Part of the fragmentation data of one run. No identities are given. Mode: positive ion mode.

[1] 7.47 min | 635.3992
635.3992 : 100
563.3771 : 23
345.1473 : 21
180.0995 : 9
564.3804 : 9
331.1395 : 8
349.1351 : 6
367.1584 : 5
166.0946 : 5
212.1042 : 4
247.0947 : 4
343.1507 : 4
510.2116 : 4
304.1976 : 4

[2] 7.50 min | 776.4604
180.1018 : 100
484.2821 : 81
359.1967 : 22
485.2852 : 22
305.1865 : 15
181.1050 : 14
486.2885 : 6
303.1693 : 6

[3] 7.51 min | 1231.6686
635.3137 : 100
1231.6686 : 53
510.2305 : 50
636.3192 : 46
456.2182 : 17
511.2339 : 13
367.1548 : 11
349.1439 : 10
155.0706 : 9
637.3169 : 8
180.1019 : 6
331.1314 : 6
350.1478 : 5
633.3106 : 5

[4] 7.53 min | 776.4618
180.1021 : 100
484.2823 : 74
485.2852 : 25
359.1980 : 22
305.1863 : 11
181.1048 : 11
303.1708 : 7
486.2868 : 5
360.1986 : 5

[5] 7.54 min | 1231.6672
635.3123 : 100
510.2310 : 59
155.0694 : 59
636.3214 : 41
1231.6699 : 36
511.2331 : 27
367.1562 : 21
173.0817 : 19
199.0941 : 18
456.2149 : 15
637.3305 : 14
141.0550 : 12
156.0770 : 11
204.0889 : 11

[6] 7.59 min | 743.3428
180.1016 : 100
207.0918 : 35
403.1414 : 29
351.2160 : 28
421.1548 : 28
181.1055 : 22
375.1371 : 22
413.2709 : 13
439.1732 : 10
393.1529 : 10
405.1414 : 9
305.1866 : 9
376.1481 : 8
422.1554 : 8

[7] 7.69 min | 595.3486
180.1009 : 100
470.2637 : 50
345.1792 : 29
595.3496 : 25
308.1281 : 17
346.1848 : 15
471.2755 : 12
593.3549 : 12
181.1050 : 11
134.1015 : 10
162.1101 : 9
303.1677 : 9
126.0904 : 8
257.1727 : 8

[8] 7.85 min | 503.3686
503.3711 : 100
501.3696 : 31
189.0984 : 27
147.1179 : 26
177.0434 : 22
161.1325 : 22
163.1178 : 21
133.1015 : 20
501.3211 : 20
149.1277 : 18
247.1641 : 18
500.3022 : 18
175.1122 : 17
173.1313 : 17

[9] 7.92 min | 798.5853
373.2734 : 100
391.2844 : 79
355.2602 : 42
413.2649 : 37
392.2865 : 34
374.2767 : 26
309.2561 : 20
356.2643 : 16
409.1710 : 15
337.2487 : 8
180.1005 : 7
310.2585 : 7
338.2545 : 5
408.3065 : 4

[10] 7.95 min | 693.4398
693.4370 : 100
621.4163 : 20
180.1033 : 11
622.4235 : 8
136.1178 : 5
355.2682 : 5
691.4407 : 5
617.3802 : 4
413.2745 : 4
691.3706 : 4
411.2153 : 4
155.0743 : 4
608.9946 : 4
497.3104 : 4

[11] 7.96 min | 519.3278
519.3284 : 100
517.3153 : 37
180.0971 : 18
333.1610 : 16
121.0990 : 15
503.3350 : 14
516.3474 : 14
151.1063 : 14
291.1699 : 14
149.0949 : 14
173.1351 : 13
499.3061 : 13
207.0887 : 13
516.2982 : 13

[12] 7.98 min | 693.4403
693.4410 : 100
621.4189 : 17
180.1039 : 7
356.2181 : 6
156.0732 : 6
175.1464 : 6
357.2107 : 5
623.4303 : 5
168.1011 : 5
691.2577 : 5
305.1939 : 5
107.0483 : 5
184.0672 : 4
354.0709 : 4

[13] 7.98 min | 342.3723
342.3705 : 100
202.2159 : 16
186.2213 : 13
184.2020 : 6
254.0964 : 4
143.0927 : 3
148.0885 : 3
162.1136 : 3
97.9682 : 3
189.1147 : 3
254.1408 : 3
101.0474 : 3
204.1211 : 3
216.0389 : 3

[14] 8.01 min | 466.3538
466.3522 : 100
366.3000 : 12
223.1194 : 10
189.1284 : 8
374.3076 : 7
367.3051 : 7
175.1097 : 6
135.0807 : 6
292.1919 : 6
180.0968 : 6
427.2359 : 5
396.2976 : 5
375.3107 : 5
237.1356 : 5

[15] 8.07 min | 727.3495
180.1017 : 100
207.0913 : 51
405.1618 : 41
377.1500 : 19
407.1551 : 15
423.1686 : 13
181.1050 : 11
305.1847 : 11
208.0931 : 9
307.2251 : 9
337.2368 : 8
406.1612 : 7
425.1659 : 7
235.0971 : 7

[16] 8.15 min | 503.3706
503.3716 : 100
501.3627 : 17
501.3304 : 13
217.0834 : 11
105.0659 : 11
227.0266 : 11
131.0844 : 11
192.0731 : 11
193.1324 : 10
149.0966 : 10
441.2932 : 10
259.2084 : 9
155.0875 : 9
165.0903 : 9

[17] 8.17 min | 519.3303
519.3276 : 100
517.3495 : 63
180.1041 : 21
500.3398 : 17
107.0868 : 16
155.0803 : 16
279.1858 : 15
235.0999 : 15
215.1862 : 14
274.1241 : 13
166.0831 : 13
347.2638 : 12
271.1155 : 12
209.1270 : 12

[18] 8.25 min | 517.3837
517.3848 : 100
487.3699 : 23
515.3699 : 19
501.3166 : 14
499.3358 : 12
119.0826 : 9
259.1325 : 9
179.1040 : 8
180.0990 : 8
281.1797 : 8
271.1786 : 8
297.1612 : 7
123.1161 : 7
105.0731 : 7

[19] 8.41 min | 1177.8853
357.2819 : 100
358.2831 : 32
375.2903 : 21
785.5945 : 17
339.2685 : 8
786.5980 : 7
376.2933 : 6
359.2856 : 5

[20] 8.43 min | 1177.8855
357.2803 : 100
358.2827 : 22
375.2899 : 13
785.5948 : 6
339.2679 : 5
786.5982 : 4

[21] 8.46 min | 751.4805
751.4855 : 100
359.2159 : 24
335.2185 : 15
679.4619 : 13
293.1913 : 10
299.1413 : 10
336.2166 : 9
413.2651 : 9
414.2728 : 9
680.4529 : 9
133.1006 : 9
377.2704 : 8
180.1015 : 8
203.0409 : 8

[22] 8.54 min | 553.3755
180.1017 : 100
136.1123 : 28
181.1049 : 13
126.0927 : 6
259.1777 : 6
137.1139 : 4

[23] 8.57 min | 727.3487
180.1022 : 100
207.0921 : 68
305.1842 : 56
235.0976 : 31
484.2794 : 30
306.1873 : 28
166.0877 : 25
423.1704 : 24
377.1523 : 23
192.0782 : 23
208.0948 : 17
245.1656 : 15
313.1905 : 15
438.2794 : 13

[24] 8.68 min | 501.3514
501.3540 : 100
499.3349 : 46
498.3453 : 29
107.0835 : 25
259.1471 : 25
261.1526 : 23
379.2265 : 23
191.1075 : 21
323.2562 : 19
161.1326 : 18
481.3386 : 18
135.0859 : 18
175.1436 : 17
177.1291 : 17

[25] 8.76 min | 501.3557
501.3536 : 100
323.2610 : 15
337.2690 : 13
485.3626 : 9
499.3476 : 8
201.1251 : 8
161.1293 : 8
173.1288 : 8
180.0999 : 8
133.1033 : 7
481.2784 : 7
262.1511 : 7
193.1134 : 7
149.0943 : 6

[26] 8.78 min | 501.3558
501.3555 : 100
119.0907 : 14
133.0996 : 13
337.2716 : 11
499.3398 : 9
393.3146 : 9
107.0865 : 9
384.2906 : 8
163.0672 : 8
144.1055 : 7
147.1125 : 7
225.1618 : 7
161.1009 : 7
374.1934 : 7

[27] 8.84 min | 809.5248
809.5204 : 100
239.1550 : 9
155.0712 : 9
738.5139 : 9
156.0776 : 9
737.5135 : 8
455.2990 : 7
457.2113 : 7
482.2245 : 7
807.6105 : 6
574.3108 : 6
131.0753 : 6
173.0863 : 6
137.0803 : 6

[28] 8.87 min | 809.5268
809.5218 : 100
155.0726 : 11
807.4979 : 11
737.4930 : 10
337.2310 : 10
129.1047 : 9
375.2559 : 8
113.0577 : 8
335.2088 : 7
187.1495 : 7
478.2290 : 7
484.3359 : 7
260.1306 : 6
338.2206 : 6

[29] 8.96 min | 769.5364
590.4205 : 100
608.4334 : 56
591.4259 : 46
609.4372 : 33
626.4369 : 24
715.5109 : 22
441.3378 : 21
165.0899 : 19
423.3271 : 19
733.5101 : 17
592.4258 : 17
328.1518 : 16
166.0908 : 16
716.5114 : 16

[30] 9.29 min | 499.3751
499.3769 : 100
497.3503 : 22
415.3165 : 14
469.3586 : 13
180.1029 : 11
207.0924 : 10
470.3730 : 9
95.0888 : 8
288.0714 : 7
483.3214 : 7
161.0454 : 7
135.1184 : 6
133.1002 : 6
245.1858 : 6

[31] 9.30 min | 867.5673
867.5688 : 100
155.0733 : 15
795.5532 : 12
796.5618 : 11
159.0588 : 10
159.0863 : 8
415.3299 : 8
249.1407 : 7
387.3018 : 7
549.3645 : 7
223.1174 : 7
454.2998 : 7
206.8115 : 6
121.0820 : 6

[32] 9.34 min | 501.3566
501.3559 : 100
499.3765 : 46
337.2736 : 20
180.1063 : 14
207.0919 : 13
185.1262 : 12
469.3650 : 12
180.0779 : 10
415.3105 : 9
123.1123 : 8
416.3141 : 8
470.3816 : 8
345.2094 : 8
208.0906 : 7

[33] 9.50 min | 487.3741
487.3775 : 100
485.3644 : 86
201.1600 : 17
247.1709 : 15
147.1142 : 14
215.1773 : 11
351.1975 : 11
165.0909 : 11
205.1823 : 10
427.3135 : 10
133.1013 : 10
244.9664 : 10
113.0999 : 9
348.1978 : 9

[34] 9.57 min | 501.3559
501.3560 : 100
499.3550 : 13
180.0988 : 4
199.1509 : 3
335.2486 : 3
341.1784 : 3
498.3681 : 3
293.1808 : 3
163.1100 : 3
232.1253 : 2
496.2716 : 2
149.0956 : 2
168.1035 : 2
329.2383 : 2

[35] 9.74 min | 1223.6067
155.0704 : 100
649.2925 : 95
1223.6127 : 89
631.2774 : 60
650.2932 : 49
1221.5684 : 41
647.2580 : 36
173.0796 : 33
205.1065 : 26
156.0760 : 23
637.3181 : 22
199.1050 : 20
191.0965 : 18
213.1147 : 18

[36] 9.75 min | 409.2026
409.1999 : 100
149.0960 : 24
363.1579 : 17
394.1757 : 17
337.2069 : 12
125.0566 : 11
197.0804 : 11
323.1608 : 11
157.0979 : 11
121.0743 : 11
153.0484 : 11
155.0777 : 11
190.0980 : 10
119.0835 : 10

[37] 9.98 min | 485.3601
485.3617 : 100
149.0948 : 21
173.1307 : 19
121.1007 : 18
337.2741 : 15
147.0726 : 15
338.2626 : 15
227.1860 : 13
151.0892 : 12
231.1052 : 12
183.1782 : 12
344.0938 : 11
107.0817 : 11
226.1236 : 11

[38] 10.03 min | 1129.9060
359.2994 : 100
360.3003 : 31
341.2858 : 17
323.2748 : 5
149.1329 : 5
195.1385 : 4
361.3030 : 4
342.2890 : 4

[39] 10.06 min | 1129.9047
359.2966 : 100
360.2997 : 24
341.2852 : 16
323.2738 : 5
149.1330 : 5
195.1386 : 5
209.1534 : 5
263.2002 : 4
342.2880 : 4
163.1483 : 4
361.3021 : 4

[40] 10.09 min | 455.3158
455.3194 : 100
235.1683 : 42
236.1763 : 26
217.1625 : 26
155.0794 : 23
433.2627 : 20
399.3129 : 20
201.1660 : 20
205.1190 : 19
135.1178 : 19
175.1146 : 19
133.1026 : 18
199.1463 : 18
219.1788 : 18

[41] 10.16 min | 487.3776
487.3773 : 100
485.3565 : 9
133.0969 : 7
472.3381 : 6
161.0910 : 4
194.0956 : 4
246.1256 : 4
426.3944 : 4
212.1368 : 4
331.2101 : 4
353.1994 : 3
163.1463 : 3
212.0933 : 3
202.1248 : 3

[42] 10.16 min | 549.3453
257.1654 : 100
258.1682 : 20
180.1018 : 15
229.1720 : 13
259.1687 : 7

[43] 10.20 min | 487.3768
487.3771 : 100
145.1034 : 12
331.1532 : 10
165.0887 : 10
162.1318 : 9
485.3629 : 9
353.2293 : 9
485.3022 : 8
251.0632 : 8
256.1227 : 7
239.1434 : 7
469.3747 : 7
143.0836 : 7
466.9398 : 7

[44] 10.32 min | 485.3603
485.3629 : 100
321.2770 : 12
483.3552 : 9
358.1160 : 7
323.2757 : 7
383.1861 : 7
305.1147 : 7
189.1631 : 6
175.1510 : 6
345.1415 : 6
178.0873 : 6
127.1145 : 6
228.1516 : 5
298.0931 : 5

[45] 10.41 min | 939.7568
639.4891 : 100
357.2320 : 47
640.4916 : 41
375.2433 : 24
339.2220 : 20
469.3306 : 11
641.4972 : 10
358.2344 : 8
470.3368 : 6
376.2462 : 5
340.2241 : 5
637.4705 : 5

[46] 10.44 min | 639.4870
339.2224 : 100
357.2317 : 84
340.2211 : 34
358.2351 : 30
639.4831 : 27
337.2109 : 23
321.2085 : 22
103.0421 : 18
103.0699 : 16
376.2411 : 16
373.1935 : 16
417.2169 : 16
375.2445 : 15
342.2190 : 14

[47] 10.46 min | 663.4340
663.4330 : 100
327.2315 : 15
605.4192 : 7
361.2749 : 6
363.3002 : 5
329.1597 : 5
661.4475 : 5
365.2018 : 5
606.4199 : 5
363.2576 : 4
359.2626 : 4
660.4314 : 4
365.1380 : 4
446.2670 : 3

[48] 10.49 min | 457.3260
165.0908 : 100
457.3279 : 26
149.0963 : 23
203.1726 : 10
166.0917 : 8
159.1212 : 7
455.3551 : 7
149.1346 : 7
119.0840 : 7
191.0986 : 6
131.0877 : 6
137.0933 : 6
217.2009 : 6
109.1003 : 6

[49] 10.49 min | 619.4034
619.4057 : 100
301.1538 : 19
539.9994 : 13
561.4044 : 9
476.0001 : 6
477.9990 : 5
269.9300 : 5
541.0195 : 5
413.9825 : 5
219.1769 : 5
415.9687 : 5
455.9942 : 4
391.9785 : 4
539.8542 : 4

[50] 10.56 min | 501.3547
501.3567 : 100
499.3476 : 13
279.1639 : 3
289.2002 : 2
483.3584 : 2
298.1306 : 2
273.2210 : 2
212.2060 : 2
306.2228 : 2
317.0831 : 2
456.2763 : 2
215.1028 : 2
331.2510 : 2
252.0987 : 2

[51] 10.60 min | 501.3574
501.3599 : 100
499.3421 : 50
375.2549 : 10
202.1681 : 9
109.0634 : 9
311.1965 : 9
185.0580 : 9
147.1225 : 8
483.3363 : 8
169.1929 : 7
498.3597 : 7
195.1410 : 7
262.1662 : 7
349.2268 : 7

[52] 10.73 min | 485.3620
485.3603 : 100
321.2772 : 20
322.2830 : 9
483.3409 : 4
355.2300 : 4
121.1010 : 4
356.2241 : 3
323.2848 : 3
283.2068 : 3
234.1499 : 2
482.3662 : 2
131.0846 : 2
215.1901 : 2
97.0616 : 2

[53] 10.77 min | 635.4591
355.2150 : 100
337.2065 : 50
373.2233 : 48
635.4544 : 23
321.2424 : 23
374.2324 : 21
356.2195 : 17
633.4373 : 15
322.2452 : 14
338.2078 : 13
350.1653 : 11
339.2266 : 11
327.2304 : 10
328.2290 : 10

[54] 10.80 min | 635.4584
355.2159 : 100
373.2281 : 77
321.2401 : 52
337.2030 : 50
356.2211 : 39
374.2324 : 28
343.2126 : 21
633.4225 : 21
327.2411 : 21
173.1352 : 21
322.2359 : 20
305.2220 : 19
355.3011 : 19
329.2283 : 19

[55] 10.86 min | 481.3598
165.0903 : 100
481.3603 : 37
166.0955 : 28
149.0958 : 20
343.2345 : 16
150.0990 : 14
479.3521 : 12
203.1435 : 12
121.0941 : 11
163.1501 : 11
161.0949 : 10
217.1633 : 10
285.2818 : 9
297.0953 : 9

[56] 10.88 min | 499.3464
499.3409 : 100
497.3603 : 35
109.1015 : 33
481.3208 : 21
361.2726 : 19
215.1428 : 19
453.1787 : 19
313.2479 : 18
183.0959 : 17
239.1563 : 17
363.1406 : 16
294.1836 : 16
197.0535 : 16
227.1711 : 15

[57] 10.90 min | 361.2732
361.2733 : 100
198.1277 : 35
98.9753 : 18
107.0832 : 15
179.1130 : 15
223.1534 : 15
170.0111 : 14
137.1339 : 14
189.1266 : 13
102.9660 : 13
177.1312 : 13
359.2758 : 13
297.2052 : 12
325.2160 : 12

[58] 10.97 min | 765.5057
765.5005 : 100
425.2200 : 14
490.2951 : 8
378.2422 : 8
360.2251 : 7
642.5437 : 7
596.1486 : 7
276.1267 : 6
263.2822 : 6
295.0839 : 6
361.1465 : 6
201.1593 : 6
218.1236 : 6
266.1880 : 6

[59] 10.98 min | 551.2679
551.2656 : 100
523.2692 : 45
524.2756 : 19
423.2591 : 17
451.2511 : 14
450.2384 : 14
495.2760 : 13
496.2722 : 11
522.2596 : 10
131.0725 : 9
461.2748 : 7
508.2393 : 6
523.3583 : 6
451.2858 : 6

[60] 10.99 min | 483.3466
483.3507 : 100
319.2589 : 22
481.3644 : 12
320.2699 : 8
119.0857 : 7
165.0942 : 7
322.2756 : 6
153.0918 : 6
229.2065 : 5
188.0726 : 5
116.0643 : 5
193.1660 : 5
207.1833 : 5
236.1528 : 5

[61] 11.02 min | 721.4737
721.4727 : 100
237.1140 : 16
701.3935 : 14
294.2437 : 13
675.3900 : 11
703.3927 : 10
207.0869 : 9
377.1615 : 9
235.9607 : 9
251.0586 : 8
191.1004 : 8
193.0716 : 8
701.4074 : 8
137.0674 : 8

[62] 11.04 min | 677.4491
677.4481 : 100
619.4424 : 10
343.2268 : 5
675.4018 : 4
383.1974 : 3
329.2831 : 3
327.2291 : 3
490.5823 : 3
345.1752 : 3
314.1493 : 3
193.1250 : 3
307.2244 : 3
558.4035 : 3
675.3622 : 3

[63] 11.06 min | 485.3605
485.3624 : 100
483.3455 : 40
322.2793 : 22
321.2767 : 15
338.2768 : 15
319.2556 : 13
222.1076 : 9
149.1004 : 9
243.7646 : 9
471.3587 : 9
123.1193 : 9
179.0836 : 9
185.1309 : 9
448.2792 : 9

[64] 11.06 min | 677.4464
677.4535 : 100
660.4542 : 11
376.3534 : 10
640.2493 : 9
675.4927 : 9
207.0864 : 9
357.2555 : 9
309.9356 : 8
315.1964 : 8
503.3167 : 8
507.7371 : 8
520.1154 : 8
122.0673 : 8
96.0910 : 8

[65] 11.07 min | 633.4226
633.4246 : 100
575.4058 : 7
631.4421 : 6
365.2611 : 6
631.4858 : 5
319.2296 : 5
167.1181 : 4
542.4684 : 4
269.2604 : 4
573.2117 : 4
204.9552 : 4
299.0311 : 4
460.4179 : 4
311.9616 : 4

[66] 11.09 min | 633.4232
633.4208 : 100
631.4541 : 14
329.2442 : 12
335.2494 : 11
327.2250 : 10
321.2526 : 8
282.0847 : 8
586.3689 : 8
575.3219 : 7
582.3231 : 7
215.1061 : 7
355.0834 : 7
516.4455 : 7
295.1254 : 6

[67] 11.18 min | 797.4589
207.0923 : 100
405.1613 : 94
377.1563 : 47
407.1602 : 33
406.1625 : 31
378.1606 : 19
192.0798 : 17
379.1501 : 16
341.1793 : 16
235.0979 : 14
208.0955 : 12
408.1583 : 8
342.1755 : 6
362.1343 : 6

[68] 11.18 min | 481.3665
481.3650 : 100
149.0956 : 25
479.3214 : 25
451.3600 : 20
165.0917 : 18
131.0849 : 15
321.2933 : 14
149.1336 : 13
311.2071 : 11
464.3703 : 11
242.0977 : 11
398.2993 : 11
147.1166 : 10
156.0079 : 10

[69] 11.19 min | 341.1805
341.1783 : 100
151.0013 : 15
117.0706 : 14
159.0315 : 14
193.0543 : 14
93.0850 : 13
198.0536 : 13
122.0980 : 12
199.1405 : 12
209.0418 : 12
250.0833 : 12
203.1096 : 12
165.1606 : 12
285.1980 : 12

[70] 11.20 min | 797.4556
207.0901 : 100
405.1591 : 92
377.1519 : 64
235.0951 : 41
407.1541 : 35
208.0954 : 27
379.1505 : 25
341.1778 : 20
192.0821 : 15
406.1616 : 13
408.1667 : 12
258.1079 : 12
406.2190 : 11
378.1588 : 10

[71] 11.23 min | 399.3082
399.3105 : 100
315.2281 : 10
341.1807 : 9
109.1068 : 9
252.0990 : 8
234.0897 : 8
121.1007 : 8
172.1482 : 8
165.0891 : 8
135.9332 : 7
397.3103 : 7
233.0375 : 7
253.1639 : 7
133.1068 : 7

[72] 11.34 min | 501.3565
501.3588 : 100
499.3471 : 36
298.0352 : 10
455.3473 : 9
317.0768 : 9
193.1309 : 8
190.1751 : 8
303.1886 : 8
116.0813 : 8
257.1935 : 8
164.9462 : 8
237.1961 : 8
386.0402 : 8
300.1321 : 8

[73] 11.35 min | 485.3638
485.3637 : 100
136.0772 : 9
483.3567 : 5
482.3889 : 4
335.2689 : 4
359.1405 : 4
482.3574 : 3
321.2738 : 3
186.0233 : 3
145.1051 : 3
188.0785 : 3
166.0934 : 3
321.3136 : 3
352.1606 : 3

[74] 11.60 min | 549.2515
549.2490 : 100
521.2569 : 35
522.2637 : 16
493.2588 : 13
421.2355 : 9
532.2918 : 8
447.2389 : 8
476.2224 : 8
494.2580 : 7
461.1981 : 7
448.2250 : 7
531.2854 : 6
261.1775 : 6
495.2743 : 6

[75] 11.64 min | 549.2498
549.2527 : 100
521.2502 : 42
522.2631 : 32
523.2715 : 18
493.2560 : 17
308.1455 : 15
433.1961 : 14
422.2402 : 14
475.2374 : 14
505.2796 : 13
478.2248 : 13
434.2125 : 12
294.0054 : 12
472.2272 : 12

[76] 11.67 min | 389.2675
389.2669 : 100
151.0717 : 18
343.1901 : 15
387.2331 : 15
361.2776 : 14
152.0677 : 13
168.9976 : 12
166.0862 : 11
384.7278 : 11
173.0016 : 11
309.2143 : 10
203.1090 : 10
240.0448 : 10
387.2932 : 10

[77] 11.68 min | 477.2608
477.2628 : 100
119.0833 : 18
149.1357 : 18
197.1366 : 13
272.1033 : 13
165.0947 : 12
348.2461 : 12
195.0658 : 12
433.3296 : 12
461.4331 : 11
179.0746 : 11
189.0100 : 11
455.2914 : 11
339.9792 : 10

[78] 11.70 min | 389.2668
389.2673 : 100
191.0030 : 17
217.0017 : 17
142.9858 : 17
178.0843 : 14
200.9448 : 11
387.2310 : 11
170.9695 : 11
188.9986 : 10
202.0905 : 10
211.0492 : 10
243.0580 : 10
387.2997 : 10
163.1153 : 10

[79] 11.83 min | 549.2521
549.2519 : 100
490.2370 : 6
521.2547 : 5
462.2431 : 2
477.2593 : 2
522.2584 : 2
506.2414 : 1
489.2354 : 1
491.2440 : 1
534.2304 : 1
461.2298 : 1
476.2255 : 1
523.2635 : 1
449.2746 : 1

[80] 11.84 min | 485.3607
485.3605 : 100
321.2784 : 56
483.3832 : 47
322.2796 : 24
341.2352 : 17
321.3354 : 17
281.8569 : 13
135.0120 : 11
190.0676 : 11
197.2036 : 11
147.0843 : 11
249.0307 : 10
299.2330 : 10
310.3338 : 10

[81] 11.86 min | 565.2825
565.2835 : 100
507.2357 : 12
533.2620 : 9
535.2403 : 8
508.2524 : 6
506.2796 : 6
534.2767 : 6
537.2880 : 5
274.9946 : 5
563.4124 : 5
144.0792 : 5
221.1616 : 4
173.1689 : 4
279.2200 : 4

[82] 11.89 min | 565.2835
565.2817 : 100
508.2387 : 14
282.1979 : 14
533.2802 : 13
133.0996 : 13
534.2578 : 12
535.2501 : 12
261.1772 : 12
506.2782 : 11
500.2040 : 10
536.2909 : 10
242.1254 : 10
260.1149 : 10
507.2534 : 10

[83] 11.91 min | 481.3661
481.3670 : 100
259.1680 : 7
463.3596 : 7
121.1027 : 7
479.3448 : 6
461.4319 : 6
399.3164 : 6
107.0918 : 6
198.9998 : 6
462.4243 : 6
129.9357 : 5
322.3503 : 5
398.1618 : 5
131.0938 : 5

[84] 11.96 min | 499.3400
499.3420 : 100
151.0737 : 27
215.1841 : 14
315.1826 : 14
272.0752 : 13
111.1111 : 12
214.1677 : 12
317.2986 : 12
497.3716 : 12
341.2814 : 11
235.0967 : 11
91.0535 : 11
232.0255 : 11
188.1486 : 11

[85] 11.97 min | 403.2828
403.2829 : 100
359.2409 : 18
168.1058 : 11
141.0367 : 11
272.9449 : 11
136.9405 : 11
243.0661 : 11
244.9104 : 11
117.9581 : 10
216.1738 : 10
178.0180 : 10
317.2386 : 10
327.1573 : 10
387.0941 : 10

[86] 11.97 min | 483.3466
483.3525 : 100
481.3702 : 38
453.3665 : 20
195.0129 : 14
465.3546 : 14
111.0420 : 14
51.0105 : 14
159.0235 : 14
200.8885 : 13
272.1507 : 13
233.1837 : 13
159.1131 : 13
322.2832 : 13
322.3501 : 13

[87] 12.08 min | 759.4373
321.2417 : 100
207.0890 : 36
225.1035 : 36
322.2457 : 27
377.1624 : 25
425.3013 : 25
507.3557 : 25
193.0568 : 22
403.2875 : 22
133.1041 : 19
380.1969 : 19
507.3297 : 19
613.3644 : 19
744.4297 : 19

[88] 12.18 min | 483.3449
483.3434 : 100
465.3318 : 27
466.3480 : 10
149.0953 : 9
335.2601 : 8
481.3684 : 8
467.3477 : 7
158.1022 : 5
171.1240 : 5
205.1563 : 5
148.0765 : 5
171.0780 : 5
292.8711 : 4
191.1348 : 4

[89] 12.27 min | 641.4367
641.4399 : 100
563.3648 : 9
233.1699 : 9
505.3397 : 9
447.2979 : 8
389.2468 : 8
327.2324 : 8
582.2276 : 8
390.2617 : 7
603.3831 : 7
331.2132 : 7
639.4044 : 6
638.3169 : 5
189.0220 : 5

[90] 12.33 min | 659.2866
659.2890 : 100
335.2589 : 26
582.2418 : 9
461.3367 : 9
657.4527 : 8
258.9320 : 7
167.1299 : 7
108.0941 : 7
336.2601 : 7
253.9821 : 7
265.8513 : 7
421.9584 : 7
441.6556 : 7
327.2280 : 7

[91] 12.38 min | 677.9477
677.9484 : 100
641.4280 : 57
581.2455 : 48
641.9290 : 46
365.1381 : 21
95.0896 : 18
193.1072 : 18
446.1369 : 17
632.9682 : 17
224.1211 : 17
551.4230 : 17
383.1686 : 16
327.1742 : 16
401.2947 : 16

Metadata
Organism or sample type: Homo sapiens
Instrument: maXis
Study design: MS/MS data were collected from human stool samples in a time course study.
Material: stool
Method: maXis instrument, MS/MS
Dataset: Human Stool Study from Human Stool
